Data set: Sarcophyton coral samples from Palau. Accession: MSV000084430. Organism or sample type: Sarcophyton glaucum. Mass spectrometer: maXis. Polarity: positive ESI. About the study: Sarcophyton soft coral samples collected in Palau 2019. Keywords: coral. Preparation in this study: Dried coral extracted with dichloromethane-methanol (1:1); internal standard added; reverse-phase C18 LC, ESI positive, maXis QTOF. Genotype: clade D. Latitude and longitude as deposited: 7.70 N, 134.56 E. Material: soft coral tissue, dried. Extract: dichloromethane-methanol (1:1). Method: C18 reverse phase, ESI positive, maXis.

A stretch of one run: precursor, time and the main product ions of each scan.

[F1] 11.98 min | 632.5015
strong (>30%): 224.1103 632.5028
medium (5-30%): 225.1124 357.1988 629.5510
weak (<5%): 158.9402 161.1094 220.0892 225.0595 226.1158 573.4945 575.3438 630.4623 630.5570

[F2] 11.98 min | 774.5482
strong (>30%): 163.9878 731.5011 771.6139 772.5788
medium (5-30%): 104.0806 120.9407 132.0783 307.2897 463.2191 611.5405 633.5219 634.5282 712.4991 732.5074

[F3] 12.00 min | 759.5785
strong (>30%): 759.5782
medium (5-30%): 647.4512 757.5807
weak (<5%): 181.0661 349.1867 375.2471 423.1970 517.3130 535.3284 536.3286 648.4543 649.4559 756.5704 756.6199

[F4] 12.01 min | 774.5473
strong (>30%): 163.9886 731.5015 771.6162 772.5762
medium (5-30%): 104.0805 120.9431 132.0791 145.9759 307.2882 445.2652 463.2155 633.5220 634.5266 732.5004

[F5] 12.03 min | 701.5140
strong (>30%): 293.1244 701.5136
medium (5-30%): 294.1293
weak (<5%): 295.1302 317.1591 321.1597 359.2872 444.3188 699.5407

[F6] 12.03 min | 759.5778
strong (>30%): 759.5780
medium (5-30%): 349.1897 647.4496 757.5760
weak (<5%): 350.1923 517.3161 535.3218 536.3369 648.4493 689.4892 689.5381 756.5459 756.6210 757.3810

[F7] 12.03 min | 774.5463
strong (>30%): 104.0811 163.9882 731.5017 732.5073 772.5775 774.5472
medium (5-30%): 120.9411 132.0788 307.2887 463.2164 633.5239 634.5271 733.5017 771.6165

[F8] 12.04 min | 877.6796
strong (>30%): 877.6791
medium (5-30%): 595.2885 811.4642 874.7103
weak (<5%): 594.2783 596.2840 763.5198 812.4717 873.5821 873.7194 874.5781 875.6321 875.6757 875.7109

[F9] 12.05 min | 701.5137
strong (>30%): 293.1244 701.5132
medium (5-30%): 294.1276
weak (<5%): 295.1317 317.1625 699.5357

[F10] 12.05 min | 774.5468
strong (>30%): 163.9878 633.5229 731.5020 732.5020 772.5770 774.5489
medium (5-30%): 104.0811 120.9414 132.0777 307.2908 463.2166 634.5210 733.5079 771.6086

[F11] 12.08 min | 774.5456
strong (>30%): 163.9878 633.5241 731.5041 732.5054 772.5766 774.5470
medium (5-30%): 104.0803 120.9413 132.0782 307.2890 463.2172 634.5269 733.5049 771.6086

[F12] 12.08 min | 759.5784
strong (>30%): 759.5776
medium (5-30%): 349.1891 647.4493 648.4533 757.5809
weak (<5%): 184.0546 350.1951 535.3263 536.3261 649.4515 689.5054 690.4968 705.4833 756.5698

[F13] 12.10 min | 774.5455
strong (>30%): 120.9416 163.9880 633.5222 731.5008 732.5051 772.5770 774.5455
medium (5-30%): 104.0802 132.0781 145.9758 307.2888 463.2193 634.5270 733.5054

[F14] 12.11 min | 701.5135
strong (>30%): 293.1246 701.5151
medium (5-30%): 294.1269 317.1613 318.1656 699.5392
weak (<5%): 284.9973 295.1299 359.2832 409.3701 444.3031 445.3116 446.3214 698.5871

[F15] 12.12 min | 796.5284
strong (>30%): 796.5262
medium (5-30%): 104.0804 167.9598 184.0550
weak (<5%): 124.9122 132.0781 185.0583 185.9727 194.9854 349.1992 735.4854 736.4914 737.5019 753.4865

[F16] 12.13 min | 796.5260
strong (>30%): 796.5267
medium (5-30%): 104.0799 167.9593 184.0549 185.9712
weak (<5%): 124.9135 132.0782 349.2027 361.2595 387.2448 735.4804 736.4825 737.5018 753.4840

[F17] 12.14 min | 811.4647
strong (>30%): 811.4657
medium (5-30%): 555.2184 583.2509
weak (<5%): 184.0556 556.2242 557.2250 584.2542 585.2474 685.4695 689.4940 808.6477 808.7097 809.4567 809.6093

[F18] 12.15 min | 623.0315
strong (>30%): 540.0045 623.0322
medium (5-30%): 99.0174 311.2102 331.9432 393.9637 413.9686 415.9657 455.9839 475.9899 477.9855 541.0080 558.0128
weak (<5%): 289.9300

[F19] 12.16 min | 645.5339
strong (>30%): 264.2555 502.4953 503.4983 520.5060 521.5096
medium (5-30%): 262.2393 265.2585 280.2514 281.2560 500.4797 504.5025 518.4915 522.5115
weak (<5%): 627.5205

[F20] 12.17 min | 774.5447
strong (>30%): 163.9877 633.5228 731.5013 732.5042 772.5761 774.5457
medium (5-30%): 104.0805 120.9416 145.9753 307.2898 463.2169 611.5407 634.5250 733.5077

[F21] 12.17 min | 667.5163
strong (>30%): 147.9916 542.4891 560.4991 561.5032 667.5157
medium (5-30%): 129.9791 540.4727 543.4920 544.4966 558.4835 562.5046 665.4981
weak (<5%): 541.4786 559.4908

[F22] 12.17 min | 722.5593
strong (>30%): 722.5577
medium (5-30%): 104.0806 132.0783
weak (<5%): 105.0843 133.0818 135.0939 158.9425 178.0876 184.0539 466.3101 472.3597 473.3668 719.5675 720.5821

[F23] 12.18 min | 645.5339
strong (>30%): 264.2556 280.2514 502.4955 503.4985 520.5065 521.5102
medium (5-30%): 262.2397 265.2591 281.2548 500.4799 504.5013 518.4899 522.5124 627.5201

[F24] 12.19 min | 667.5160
strong (>30%): 147.9913 542.4883 560.4996 561.5038 667.5162
medium (5-30%): 129.9792 540.4745 543.4922 558.4874 562.5057 665.4999
weak (<5%): 226.9358 541.4763 544.4958

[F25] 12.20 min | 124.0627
strong (>30%): 124.0628
medium (5-30%): 83.0316 106.0377 107.0341 122.0705
weak (<5%): 66.0026 84.0144 84.0512 108.0411 121.0620

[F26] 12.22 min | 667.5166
strong (>30%): 147.9914 542.4886 543.4925 560.5003 561.5033 667.5153
medium (5-30%): 129.9795 540.4775 544.4951 558.4832 559.4882 562.5060 665.4990
weak (<5%): 148.9948

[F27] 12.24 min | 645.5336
strong (>30%): 264.2556 280.2518 502.4954 503.4985 520.5063 521.5096
medium (5-30%): 262.2397 265.2585 281.2560 500.4807 501.4835 504.5031 518.4905 522.5136

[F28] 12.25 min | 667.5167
strong (>30%): 147.9912 542.4870 543.4910 560.5006 561.5051 622.0305 667.5162
medium (5-30%): 129.9783 264.2553 540.4722 558.4876 559.4893 623.0327 665.5033

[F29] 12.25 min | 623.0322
strong (>30%): 477.9856 540.0046 623.0316
medium (5-30%): 331.9445 351.9512 393.9638 413.9718 415.9667 455.9831 475.9891 541.0086 558.0156
weak (<5%): 289.9304 353.9480

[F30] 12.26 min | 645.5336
strong (>30%): 264.2556 280.2521 502.4951 503.4981 520.5058 521.5092
medium (5-30%): 262.2402 265.2583 281.2531 500.4790 501.4826 518.4915 519.4953 522.5128

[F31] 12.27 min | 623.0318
strong (>30%): 540.0035 623.0317
medium (5-30%): 289.9318 331.9450 393.9630 413.9724 415.9667 455.9821 475.9881 477.9854 541.0091 558.0148
weak (<5%): 351.9502 457.9802

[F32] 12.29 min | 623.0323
strong (>30%): 477.9861 540.0042 558.0159 623.0324
medium (5-30%): 289.9297 331.9445 351.9526 393.9639 413.9711 415.9668 455.9824 457.9815 475.9891 541.0057

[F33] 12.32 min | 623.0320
strong (>30%): 540.0040 623.0314
medium (5-30%): 331.9444 351.9513 393.9643 413.9716 415.9664 455.9825 475.9902 477.9858 541.0074 558.0154
weak (<5%): 269.9248 457.9791

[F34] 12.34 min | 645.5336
strong (>30%): 264.2556 280.2509 502.4963 503.4985 520.5067 521.5083
medium (5-30%): 232.9122 262.2402 265.2584 500.4822 501.4779 504.5023 518.4911 519.4923

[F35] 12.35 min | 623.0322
strong (>30%): 477.9845 540.0042 623.0317
medium (5-30%): 289.9314 331.9434 351.9525 393.9637 413.9714 415.9670 455.9839 457.9779 475.9897 541.0058 558.0155

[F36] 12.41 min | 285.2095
strong (>30%): 105.0439 121.0759 131.0616 143.0632 145.0787 157.0809 159.0961 169.0798 171.0970 175.0925 208.8660 211.1319 226.8786 227.1637
